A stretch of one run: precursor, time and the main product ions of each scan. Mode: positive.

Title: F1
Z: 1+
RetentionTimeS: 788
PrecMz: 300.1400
peaks:
  125.094: 11
  127.034: 4
  132.999: 7
  137.022: 10
  142.010: 6
  156.039: 9
  164.858: 6
  168.030: 4
  177.092: 9
  186.199: 7
  196.085: 8
  199.141: 13
  203.171: 8
  205.258: 21
  225.011: 5
  239.967: 5
  241.147: 7
  242.175: 13
  244.044: 10
  245.768: 8
  260.708: 8
  272.243: 9
  282.251: 79
  283.096: 100

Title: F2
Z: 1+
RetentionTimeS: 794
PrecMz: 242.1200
peaks:
  80.938: 16
  93.095: 8
  106.006: 6
  110.037: 12
  122.014: 8
  123.062: 23
  140.004: 19
  144.174: 13
  154.116: 12
  156.895: 5
  166.023: 9
  169.011: 18
  174.935: 12
  181.069: 14
  182.094: 73
  183.128: 27
  193.962: 6
  195.020: 6
  196.177: 34
  196.956: 11
  200.020: 29
  206.133: 45
  207.164: 13
  224.047: 100
  225.042: 73

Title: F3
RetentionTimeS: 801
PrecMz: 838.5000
peaks:
  241.059: 6
  270.091: 9
  370.072: 7
  382.060: 21
  402.135: 7
  561.196: 73
  588.304: 15
  600.327: 46
  601.284: 100
  602.294: 8
  620.291: 21
  763.362: 5
  764.351: 12
  781.237: 4
  782.383: 16
  805.399: 18
  810.426: 5
  820.362: 12

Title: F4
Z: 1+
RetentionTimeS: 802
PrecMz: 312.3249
peaks:
  81.067: 2
  95.079: 2
  117.012: 1
  123.066: 4
  138.155: 2
  151.155: 2
  152.031: 4
  164.904: 1
  166.052: 3
  181.235: 2
  183.087: 3
  189.158: 4
  194.100: 1
  213.131: 2
  234.208: 3
  242.181: 3
  249.984: 2
  251.253: 1
  252.249: 3
  253.297: 5
  254.228: 7
  255.179: 4
  271.172: 11
  272.288: 4
  276.156: 7
  284.733: 2
  295.181: 7
  312.326: 100

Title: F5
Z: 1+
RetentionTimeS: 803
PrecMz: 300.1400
peaks:
  67.038: 12
  111.058: 15
  123.102: 5
  135.941: 5
  149.015: 13
  158.191: 15
  201.080: 22
  204.025: 16
  211.090: 5
  212.177: 10
  221.179: 7
  227.157: 4
  240.052: 39
  240.977: 18
  254.270: 40
  256.986: 9
  258.958: 15
  272.229: 18
  283.221: 100

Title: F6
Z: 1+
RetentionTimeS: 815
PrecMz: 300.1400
peaks:
  98.006: 8
  105.084: 5
  107.103: 12
  111.003: 4
  124.166: 9
  140.064: 11
  144.136: 6
  145.111: 7
  153.996: 5
  168.023: 7
  182.081: 6
  211.049: 7
  214.254: 6
  237.229: 6
  240.138: 6
  242.273: 16
  245.140: 38
  255.255: 7
  256.229: 20
  264.119: 5
  269.137: 18
  272.289: 9
  282.293: 40
  283.341: 100
  291.135: 21

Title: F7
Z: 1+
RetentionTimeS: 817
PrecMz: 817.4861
peaks:
  282.954: 100
  535.399: 34
  557.372: 31
  575.388: 5

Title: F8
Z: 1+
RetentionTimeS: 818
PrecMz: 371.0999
peaks:
  149.044: 5
  266.999: 64
  281.051: 10
  285.009: 100
  299.061: 7
  355.069: 94

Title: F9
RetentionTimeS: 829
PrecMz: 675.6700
peaks:
  94.039: 6
  163.149: 7
  198.249: 6
  303.305: 20
  308.684: 6
  316.113: 6
  321.314: 26
  338.341: 100
  418.007: 7
  445.709: 7
  460.024: 6
  536.159: 6
  560.390: 6

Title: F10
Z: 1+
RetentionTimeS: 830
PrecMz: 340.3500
peaks:
  304.342: 9
  305.333: 49
  322.343: 16
  323.344: 100
  340.355: 23

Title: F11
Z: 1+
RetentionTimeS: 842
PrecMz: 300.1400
peaks:
  122.132: 8
  123.028: 11
  130.990: 10
  156.030: 10
  168.022: 16
  169.054: 6
  172.188: 4
  178.128: 6
  182.099: 6
  183.096: 7
  192.112: 8
  205.143: 10
  212.132: 10
  221.161: 11
  224.987: 6
  226.127: 6
  240.084: 13
  241.102: 14
  242.297: 9
  247.248: 10
  254.018: 5
  257.923: 5
  264.059: 5
  266.230: 4
  272.207: 14
  282.193: 59
  283.124: 100

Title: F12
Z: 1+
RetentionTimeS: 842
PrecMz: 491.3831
peaks:
  95.085: 17
  109.101: 13
  111.116: 17
  164.921: 20
  166.995: 16
  181.083: 17
  191.194: 14
  201.840: 18
  306.834: 13
  335.275: 14
  371.163: 100
  412.407: 16

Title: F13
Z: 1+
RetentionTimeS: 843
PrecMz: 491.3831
peaks:
  122.950: 4
  211.007: 5
  221.129: 5
  269.204: 5
  307.318: 4
  329.317: 4
  335.300: 4
  361.057: 4
  365.298: 8
  371.075: 6
  377.184: 5
  390.840: 5
  397.221: 6
  403.268: 18
  417.339: 14
  427.229: 4
  431.231: 27
  432.261: 6
  433.247: 19
  435.315: 10
  445.297: 4
  455.424: 6
  472.702: 10
  473.309: 100
  474.310: 15
  483.082: 38

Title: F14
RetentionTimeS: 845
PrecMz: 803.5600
peaks:
  203.099: 5
  219.097: 100
  220.062: 70
  221.072: 19
  729.685: 5
  730.425: 7
  785.683: 12
  786.395: 31

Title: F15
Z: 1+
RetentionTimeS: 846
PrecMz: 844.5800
peaks:
  264.282: 4
  369.335: 6
  408.021: 4
  598.296: 5
  708.160: 4
  731.298: 5
  732.280: 13
  785.320: 8
  787.457: 13
  788.469: 100
  825.907: 5

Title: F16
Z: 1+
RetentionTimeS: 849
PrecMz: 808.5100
peaks:
  152.006: 16
  219.174: 10
  220.177: 5
  241.156: 10
  242.159: 4
  370.173: 42
  371.176: 31
  372.179: 4
  588.340: 14
  589.343: 34
  590.347: 8
  808.513: 100

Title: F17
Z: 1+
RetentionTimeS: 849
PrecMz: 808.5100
peaks:
  241.092: 9
  242.070: 5
  370.115: 54
  371.096: 39
  372.085: 5
  588.337: 44
  589.283: 100
  590.228: 22

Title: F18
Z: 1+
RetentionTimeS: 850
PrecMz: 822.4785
peaks:
  386.191: 8
  518.403: 4
  548.292: 9
  604.296: 40
  766.398: 100

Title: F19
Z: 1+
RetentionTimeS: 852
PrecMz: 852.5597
peaks:
  178.103: 22
  283.207: 26
  395.176: 33
  470.448: 23
  540.262: 23
  548.172: 28
  551.605: 24
  555.174: 30
  564.290: 23
  574.054: 26
  584.195: 26
  606.463: 22
  613.885: 22
  618.819: 35
  634.342: 63
  635.234: 44
  666.430: 23
  717.141: 33
  738.013: 22
  744.334: 24
  767.187: 73
  768.233: 63
  770.640: 34
  773.875: 25
  808.660: 27
  817.250: 72
  833.778: 50
  834.650: 100

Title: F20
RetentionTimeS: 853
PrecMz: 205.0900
peaks:
  204.146: 100
  205.086: 13
  205.121: 14
  205.149: 46
  205.194: 7

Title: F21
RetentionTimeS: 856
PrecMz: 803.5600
peaks:
  203.125: 6
  204.124: 4
  219.129: 100
  220.119: 72
  221.110: 20
  730.349: 8
  785.121: 5
  786.277: 46

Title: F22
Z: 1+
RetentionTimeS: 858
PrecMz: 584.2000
peaks:
  237.079: 100
  238.080: 32
  239.076: 55
  311.097: 6
  313.096: 6

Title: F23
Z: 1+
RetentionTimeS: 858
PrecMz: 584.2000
peaks:
  237.097: 22
  238.143: 8
  239.100: 13
  373.214: 5
  534.231: 11
  535.128: 100

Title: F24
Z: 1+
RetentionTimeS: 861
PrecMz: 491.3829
peaks:
  164.962: 7
  239.267: 6
  355.060: 4
  361.241: 6
  371.186: 19
  391.421: 6
  403.364: 6
  405.898: 7
  406.953: 6
  417.290: 4
  431.330: 16
  433.331: 13
  435.271: 16
  445.430: 4
  455.394: 11
  473.323: 100
  474.308: 18
  482.662: 31
  483.346: 14

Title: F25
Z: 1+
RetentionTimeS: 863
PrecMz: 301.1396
peaks:
  165.054: 4
  213.020: 4
  240.151: 100
  240.844: 7
  241.729: 5
  255.232: 5
  256.767: 7
  273.196: 9
  283.112: 6

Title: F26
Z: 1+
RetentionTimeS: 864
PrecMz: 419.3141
peaks:
  85.051: 9
  127.052: 30
  148.967: 100
  275.167: 62
  293.153: 44
  401.297: 5

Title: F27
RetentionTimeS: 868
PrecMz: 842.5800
peaks:
  485.149: 12
  486.103: 29
  507.347: 17
  587.051: 10
  587.965: 10
  656.419: 17
  657.038: 13
  679.438: 11
  705.934: 36
  706.904: 21
  742.350: 13
  757.190: 100
  758.241: 40
  776.145: 12
  779.662: 35
  780.362: 14
  782.646: 50
  783.349: 17
  784.300: 27
  785.523: 13
  786.555: 35
  796.668: 17
  798.496: 11
  805.855: 29
  810.570: 12
  814.508: 12
  824.532: 42
  825.517: 26

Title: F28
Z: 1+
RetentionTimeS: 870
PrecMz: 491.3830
peaks:
  123.112: 9
  137.058: 6
  151.051: 5
  165.041: 10
  173.106: 5
  237.210: 7
  267.283: 5
  285.161: 6
  305.293: 4
  327.214: 5
  355.085: 5
  361.226: 14
  371.255: 14
  381.209: 5
  403.368: 13
  406.987: 9
  417.339: 8
  419.298: 7
  428.935: 6
  431.386: 37
  433.103: 20
  435.257: 11
  446.853: 7
  455.375: 10
  461.150: 8
  473.329: 100
  474.192: 10
  482.982: 65

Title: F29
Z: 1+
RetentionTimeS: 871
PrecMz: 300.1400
peaks:
  97.100: 3
  98.007: 6
  99.069: 2
  114.107: 3
  151.895: 9
  157.083: 2
  185.036: 3
  200.918: 2
  202.001: 5
  207.228: 11
  209.130: 8
  212.159: 2
  215.039: 7
  216.209: 4
  218.200: 3
  225.092: 4
  235.099: 12
  240.047: 18
  240.853: 6
  244.113: 5
  255.063: 13
  256.315: 2
  266.201: 3
  272.301: 5
  276.852: 8
  281.841: 25
  283.291: 37
  300.144: 100

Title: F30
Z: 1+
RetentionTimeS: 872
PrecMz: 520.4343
peaks:
  179.090: 5
  356.298: 4
  357.187: 11
  385.194: 15
  399.157: 6
  414.100: 5
  433.337: 13
  434.874: 11
  444.047: 6
  460.346: 12
  461.199: 9
  462.277: 12
  463.187: 8
  479.178: 4
  484.329: 12
  490.336: 4
  502.407: 83
  503.261: 100

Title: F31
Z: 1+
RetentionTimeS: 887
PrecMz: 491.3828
peaks:
  137.132: 8
  142.948: 22
  153.939: 7
  164.920: 26
  190.108: 16
  268.189: 8
  272.261: 7
  357.146: 17
  365.009: 7
  371.161: 100
  372.163: 14
  417.216: 9
  424.250: 7
  470.312: 7
  473.352: 8
  473.389: 8

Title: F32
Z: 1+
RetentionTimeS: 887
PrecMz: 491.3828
peaks:
  123.038: 5
  164.949: 6
  190.117: 5
  357.201: 5
  371.132: 16
  403.196: 7
  407.000: 4
  417.181: 6
  431.224: 11
  433.300: 6
  435.191: 6
  455.321: 13
  473.242: 100
  474.209: 13
  482.844: 21

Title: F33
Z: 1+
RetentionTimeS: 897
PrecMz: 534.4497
peaks:
  185.985: 10
  257.182: 7
  307.192: 12
  321.218: 10
  327.154: 11
  370.889: 23
  399.044: 8
  404.160: 9
  421.081: 7
  446.081: 10
  447.313: 100
  448.982: 14
  449.715: 7
  453.153: 16
  460.223: 10
  465.394: 7
  470.714: 7
  474.317: 28
  475.133: 15
  476.320: 18
  488.271: 7
  489.554: 8
  492.277: 16
  498.355: 16
  499.332: 18
  516.305: 88
  517.436: 65
  525.718: 16

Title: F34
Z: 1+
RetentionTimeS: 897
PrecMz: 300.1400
peaks:
  114.094: 10
  141.040: 6
  164.952: 5
  168.852: 13
  184.025: 4
  186.004: 5
  193.037: 6
  197.097: 8
  213.990: 10
  240.162: 6
  241.052: 8
  243.088: 7
  254.020: 15
  258.089: 6
  264.204: 5
  265.132: 18
  272.146: 6
  281.928: 30
  283.196: 100

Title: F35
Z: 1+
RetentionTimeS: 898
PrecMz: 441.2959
peaks:
  111.056: 1
  195.187: 1
  197.085: 1
  221.137: 1
  251.185: 1
  269.266: 2
  287.267: 1
  293.239: 2
  309.277: 1
  311.121: 3
  315.181: 4
  325.291: 2
  326.349: 2
  329.203: 1
  353.088: 2
  356.257: 1
  357.231: 13
  367.250: 1
  379.291: 1
  381.325: 4
  383.025: 2
  384.223: 4
  385.123: 11
  386.127: 1
  395.290: 1
  423.338: 7
  424.414: 2
  441.302: 100

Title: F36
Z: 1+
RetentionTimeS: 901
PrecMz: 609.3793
peaks:
  97.864: 5
  107.967: 6
  135.080: 24
  163.198: 5
  194.043: 5
  202.866: 5
  275.974: 5
  307.109: 27
  363.171: 100
  366.199: 5
  403.207: 7
  409.309: 5
  419.235: 23
  447.155: 5
  499.577: 6

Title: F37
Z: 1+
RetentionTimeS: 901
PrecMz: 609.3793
peaks:
  341.126: 4
  363.208: 21
  403.305: 6
  419.184: 87
  419.888: 4
  451.322: 4
  461.372: 8
  470.408: 5
  473.097: 8
  474.348: 5
  475.281: 100
  479.259: 4
  521.159: 6
  523.903: 21
  524.864: 5
  535.075: 8
  549.283: 19
  551.230: 9
  552.365: 8
  553.275: 31
  563.549: 7
  565.025: 5
  567.544: 5
  572.681: 7
  573.446: 9
  590.812: 15
  591.423: 36
  592.369: 18

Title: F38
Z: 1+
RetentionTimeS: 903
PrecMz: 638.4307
peaks:
  229.255: 11
  229.898: 8
  283.289: 9
  334.816: 10
  335.797: 5
  354.267: 5
  406.461: 8
  411.492: 7
  495.490: 6
  502.843: 7
  504.807: 6
  520.804: 9
  548.553: 30
  551.308: 100
  553.395: 21
  564.424: 7
  566.339: 7
  578.440: 18
  580.628: 6
  581.247: 15
  582.284: 39
  594.170: 6
  602.589: 6
  609.927: 7
  620.500: 38
  621.488: 19
  629.469: 16
  630.077: 41

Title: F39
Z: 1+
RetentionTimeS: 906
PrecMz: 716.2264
peaks:
  149.045: 9
  223.063: 10
  225.041: 5
  237.079: 59
  266.999: 11
  281.051: 25
  285.009: 20
  299.061: 14
  341.017: 44
  355.069: 100
  359.028: 29
  371.100: 7
  429.089: 14

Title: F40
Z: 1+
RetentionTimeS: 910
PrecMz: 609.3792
peaks:
  323.268: 10
  325.247: 12
  343.287: 12
  353.288: 14
  355.173: 11
  363.131: 15
  379.283: 15
  386.941: 13
  419.417: 15
  433.333: 11
  443.368: 11
  470.498: 12
  475.370: 27
  524.095: 17
  535.356: 23
  543.386: 13
  545.979: 26
  548.485: 17
  549.316: 88
  550.360: 12
  551.154: 24
  552.541: 12
  553.411: 34
  557.172: 12
  573.694: 11
  591.372: 100
  592.381: 54
  601.159: 13

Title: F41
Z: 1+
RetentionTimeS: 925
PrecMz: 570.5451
peaks:
  123.002: 6
  135.037: 9
  137.003: 5
  149.005: 5
  207.139: 5
  225.144: 46
  254.239: 22
  271.271: 6
  272.246: 100
  328.262: 16
  496.446: 14

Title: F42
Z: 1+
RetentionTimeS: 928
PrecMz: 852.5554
peaks:
  282.953: 100
  570.461: 41
  592.496: 42
  610.443: 9

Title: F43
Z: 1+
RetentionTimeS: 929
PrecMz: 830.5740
peaks:
  183.988: 13
  433.268: 5
  493.863: 4
  541.242: 4
  570.498: 50
  586.443: 10
  588.180: 8
  613.800: 4
  645.445: 100
  673.444: 12
  674.442: 13
  684.649: 16
  685.440: 31
  686.701: 8
  690.520: 8
  730.749: 7
  743.680: 5
  745.815: 7
  758.715: 5
  770.796: 9
  777.510: 6
  784.486: 35
  792.563: 5
  796.260: 7
  812.592: 33
  813.568: 5

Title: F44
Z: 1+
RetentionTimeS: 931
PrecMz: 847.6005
peaks:
  231.193: 16
  268.924: 25
  296.163: 18
  422.094: 19
  425.274: 18
  442.167: 17
  493.574: 16
  499.303: 16
  513.330: 34
  520.182: 23
  633.408: 27
  656.112: 30
  685.725: 32
  701.605: 27
  702.430: 33
  717.551: 38
  732.430: 22
  761.352: 22
  785.603: 29
  787.587: 40
  789.499: 47
  791.611: 21
  794.286: 20
  801.736: 29
  821.197: 19
  829.523: 100
  830.516: 24
  833.575: 17

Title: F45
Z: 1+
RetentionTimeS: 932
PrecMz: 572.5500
peaks:
  120.993: 5
  123.002: 6
  134.989: 11
  136.011: 5
  137.109: 7
  149.033: 7
  150.007: 5
  151.017: 6
  158.103: 4
  162.993: 4
  172.135: 6
  207.114: 4
  225.151: 44
  226.128: 35
  254.205: 20
  255.207: 20
  272.204: 93
  273.218: 100
  274.206: 9
  328.263: 13
  329.247: 17
  497.461: 20
  498.525: 4
  515.457: 5

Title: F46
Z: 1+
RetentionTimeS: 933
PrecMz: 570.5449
peaks:
  135.005: 8
  137.047: 5
  149.074: 5
  151.104: 4
  207.114: 6
  225.123: 45
  254.207: 22
  271.222: 7
  272.219: 100
  328.259: 15
  496.450: 16

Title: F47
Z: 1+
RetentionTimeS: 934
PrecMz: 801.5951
peaks:
  183.982: 18
  222.044: 5
  523.236: 19
  592.358: 5
  606.488: 6
  607.387: 29
  634.377: 15
  635.411: 50
  636.387: 100
  652.361: 20
  755.527: 8

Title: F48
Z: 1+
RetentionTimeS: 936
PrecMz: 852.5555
peaks:
  282.996: 100
  570.522: 43
  592.517: 42
  610.426: 9

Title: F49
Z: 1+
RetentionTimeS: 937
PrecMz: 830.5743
peaks:
  289.142: 9
  341.153: 8
  384.174: 14
  469.315: 9
  508.185: 11
  512.430: 9
  541.134: 9
  542.160: 15
  570.489: 100
  588.357: 36
  601.748: 10
  605.822: 14
  642.445: 10
  645.209: 58
  646.215: 11
  684.166: 10
  685.501: 43
  698.262: 14
  727.718: 11
  756.615: 19
  768.679: 11
  770.637: 14
  784.535: 26
  787.362: 22
  788.253: 14
  794.659: 12
  796.571: 18
  812.576: 92

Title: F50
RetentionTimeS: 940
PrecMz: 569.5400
peaks:
  225.144: 6
  271.311: 4
  272.308: 12
  457.158: 11
  513.187: 100

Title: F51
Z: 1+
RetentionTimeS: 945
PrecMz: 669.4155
peaks:
  209.152: 8
  211.226: 5
  255.217: 8
  299.260: 8
  313.280: 6
  319.160: 7
  355.251: 7
  419.280: 11
  425.265: 5
  469.384: 5
  477.347: 6
  539.227: 9
  548.229: 19
  554.801: 7
  611.340: 36
  612.032: 10
  613.178: 100
  631.404: 10
  633.448: 9
  651.375: 13
  652.477: 6
  660.366: 6

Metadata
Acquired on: LTQ Velos ETD
Run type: pooled QC
Method: LC-MS/MS lipidomics, positive mode
Data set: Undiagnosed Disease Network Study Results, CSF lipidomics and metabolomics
